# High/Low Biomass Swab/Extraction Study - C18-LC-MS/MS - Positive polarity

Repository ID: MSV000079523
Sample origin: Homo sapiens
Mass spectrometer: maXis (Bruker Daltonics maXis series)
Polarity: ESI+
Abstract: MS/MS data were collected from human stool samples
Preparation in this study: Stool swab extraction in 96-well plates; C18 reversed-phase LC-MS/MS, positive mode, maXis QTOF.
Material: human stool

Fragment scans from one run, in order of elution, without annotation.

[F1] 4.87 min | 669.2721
strong [over 50%] | 669.2745
medium [10 to 50%] | 169.1000; 340.2208; 351.1857; 353.1931; 365.1367; 429.1859; 549.2308; 550.2398; 609.2527; 610.2549; 630.3901
weak [up to 10%] | 185.1350; 667.4407

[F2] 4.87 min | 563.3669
strong [over 50%] | 563.3715
medium [10 to 50%] | 543.2787; 561.3378; 561.3432
weak [up to 10%] | 201.1351; 213.1128; 323.1837; 365.1929; 415.2258; 435.2125; 447.2694; 449.2907; 465.2872; 530.3909

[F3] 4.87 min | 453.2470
strong [over 50%] | 451.2727; 453.2458
medium [10 to 50%] | 97.1028; 155.1065; 172.1011; 301.1324; 314.2339; 361.1956; 397.2623; 415.2404; 435.2575; 436.2609; 437.2207; 451.1981

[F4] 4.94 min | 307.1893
strong [over 50%] | 139.0748; 162.0639; 221.1204; 263.0742; 263.1995; 271.1645; 273.1844; 289.1806; 290.1772; 291.2004
medium [10 to 50%] | 95.0866; 221.0908; 245.0777; 307.1890

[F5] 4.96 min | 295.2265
strong [over 50%] | 105.0718; 145.0980; 153.0900; 177.1621; 232.1460; 235.1288; 261.1311; 261.2275; 275.2032; 276.2083; 277.1753; 277.2139; 278.2177; 279.1993

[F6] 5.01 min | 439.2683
strong [over 50%] | 439.2650
medium [10 to 50%] | 107.0851; 125.0979; 163.0779; 195.1378; 227.1265; 248.1968; 270.1523; 277.1411; 338.2955; 374.2836; 431.1884; 437.2430; 437.2686

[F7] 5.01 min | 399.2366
strong [over 50%] | 209.1209; 227.1281; 371.2029; 381.2255; 397.2620; 399.2361
medium [10 to 50%] | 189.1083; 223.0760; 241.1036; 347.1906; 361.2444; 363.2159; 379.2449; 380.2685

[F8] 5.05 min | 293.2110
strong [over 50%] | 86.0706; 105.0323; 107.0838; 137.0936; 168.1153; 187.1203; 195.1349; 201.0277; 229.1984; 275.2033; 277.2095; 291.1656; 293.2129
medium [10 to 50%] | 286.1461

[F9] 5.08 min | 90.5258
strong [over 50%] | 79.0203
medium [10 to 50%] | 79.0803; 88.0250; 89.0154

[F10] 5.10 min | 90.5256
strong [over 50%] | 79.0172; 88.0232; 88.5227
medium [10 to 50%] | 90.5243

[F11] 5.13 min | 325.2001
strong [over 50%] | 131.0850; 165.0949; 174.9906; 179.1041; 191.1134; 203.1362; 211.1306; 274.1305; 279.1071; 296.1672; 307.1859; 313.2545
medium [10 to 50%] | 177.1239; 193.1241

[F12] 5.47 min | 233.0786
strong [over 50%] | 233.0816
medium [10 to 50%] | 97.1034; 119.0955; 124.9910; 130.9962; 149.1210; 172.1000; 193.0629; 193.0961; 202.2501; 203.0750; 209.0441; 209.0671; 221.1025

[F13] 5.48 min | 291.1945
strong [over 50%] | 121.0679; 125.0954; 133.0660; 145.1011; 149.0238; 151.1144; 152.1173; 165.1266; 175.1119; 179.0063; 212.0762; 237.1650; 255.1703; 283.1472

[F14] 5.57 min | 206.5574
strong [over 50%] | 105.0337
medium [10 to 50%] | 106.0357; 160.9922; 179.0017; 195.0484; 197.0124; 204.0528
weak [up to 10%] | 93.0730; 161.9914; 177.0432; 182.9716; 184.1865; 186.0405; 198.1908

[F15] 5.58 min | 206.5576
strong [over 50%] | 105.0332; 195.0482
medium [10 to 50%] | 106.0366; 160.9910; 179.0010; 197.0115; 204.0538
weak [up to 10%] | 116.9982; 134.9719; 161.9924; 169.1326; 186.0461; 196.0508; 197.0505

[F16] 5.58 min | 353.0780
strong [over 50%] | 85.0647; 105.0356; 108.8801; 111.1217; 131.0828; 137.0611; 171.1086; 213.9771; 243.2074; 316.0196; 331.1993; 333.1905; 335.1895; 351.2171

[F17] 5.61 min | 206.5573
strong [over 50%] | 105.0343; 195.0482
medium [10 to 50%] | 106.0388; 160.9902; 179.0010; 197.0146; 204.0577
weak [up to 10%] | 104.9252; 121.0418; 150.9887; 156.0290; 187.2184; 196.0531; 198.0146

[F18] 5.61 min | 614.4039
strong [over 50%] | 282.2799; 300.2896
medium [10 to 50%] | 283.2842; 301.2942
weak [up to 10%] | 149.0590; 171.1021; 227.1288; 252.2685; 253.2728; 264.2672; 334.0966; 415.2317; 456.7357; 599.3438

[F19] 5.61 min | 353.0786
strong [over 50%] | 353.0780
medium [10 to 50%] | 96.0854; 97.1015; 106.9676; 127.0826; 164.1537; 171.1191; 185.1323; 283.1978; 294.1318; 309.2213; 324.3121; 334.1749; 351.2069

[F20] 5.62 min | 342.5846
strong [over 50%] | 105.0340; 149.0599; 163.0749
medium [10 to 50%] | 106.0363; 164.0796; 265.0162; 283.0282
weak [up to 10%] | 149.0969; 151.1113; 173.1198; 176.9987; 240.2357; 271.2224; 325.2389

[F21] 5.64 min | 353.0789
strong [over 50%] | 95.0843; 105.0344; 105.0800; 114.0936; 191.1066; 227.0817; 261.2242; 261.2628; 267.0566; 319.2226; 334.2473; 337.2360; 351.2304; 353.0805

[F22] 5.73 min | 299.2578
strong [over 50%] | 111.0819; 245.2238; 257.2517; 258.2576; 281.2487; 282.2800
medium [10 to 50%] | 95.0862; 107.0827; 109.1001; 153.1613; 197.0504; 222.1089; 246.8923; 264.2697

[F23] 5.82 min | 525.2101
strong [over 50%] | 525.2092
medium [10 to 50%] | 261.1069; 403.1758; 409.1248
weak [up to 10%] | 109.0992; 157.0858; 187.1449; 272.2282; 305.0984; 386.1815; 392.2257; 399.2535; 445.3354; 523.2982

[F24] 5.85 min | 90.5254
strong [over 50%] | 88.0231
medium [10 to 50%] | 79.0184; 88.5208

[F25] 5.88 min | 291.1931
strong [over 50%] | 193.1204; 291.1911
medium [10 to 50%] | 93.0690; 135.1197; 159.1159; 161.1311; 177.0947; 177.1741; 216.1198; 231.2137; 238.2285; 255.2370; 269.1398; 271.1234

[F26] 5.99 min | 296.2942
strong [over 50%] | 296.2956
medium [10 to 50%] | 137.1001; 139.8213; 141.1281; 155.1063; 163.1057; 169.1687; 189.1130; 189.1283; 223.0966; 238.1366; 239.2393; 263.2235; 288.1540

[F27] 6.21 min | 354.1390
strong [over 50%] | 105.0340; 163.0755; 354.1370
medium [10 to 50%] | 106.0346; 130.9757; 164.0840; 199.0395; 293.1216; 303.0716; 343.0965
weak [up to 10%] | 105.0684; 165.0786; 202.0776; 321.6602

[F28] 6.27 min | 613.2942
strong [over 50%] | 613.2908
medium [10 to 50%] | 163.0741; 533.3360
weak [up to 10%] | 207.0514; 233.0705; 251.0799; 313.2124; 357.2329; 362.1318; 376.2477; 433.3243; 441.2262; 534.3423; 595.3514

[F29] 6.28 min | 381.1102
strong [over 50%] | 381.1122
medium [10 to 50%] | 105.0331; 127.1139; 155.1039; 157.1011; 164.0874; 312.2807; 343.2684; 379.2346; 379.2447
weak [up to 10%] | 171.1242; 173.0961; 193.0879; 299.2444

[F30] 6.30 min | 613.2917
strong [over 50%] | 613.2963
medium [10 to 50%] | 163.0763; 233.0699; 533.3385
weak [up to 10%] | 104.9476; 105.0331; 227.1248; 259.0851; 269.1577; 270.3176; 277.0952; 363.1324; 401.2524; 445.2806
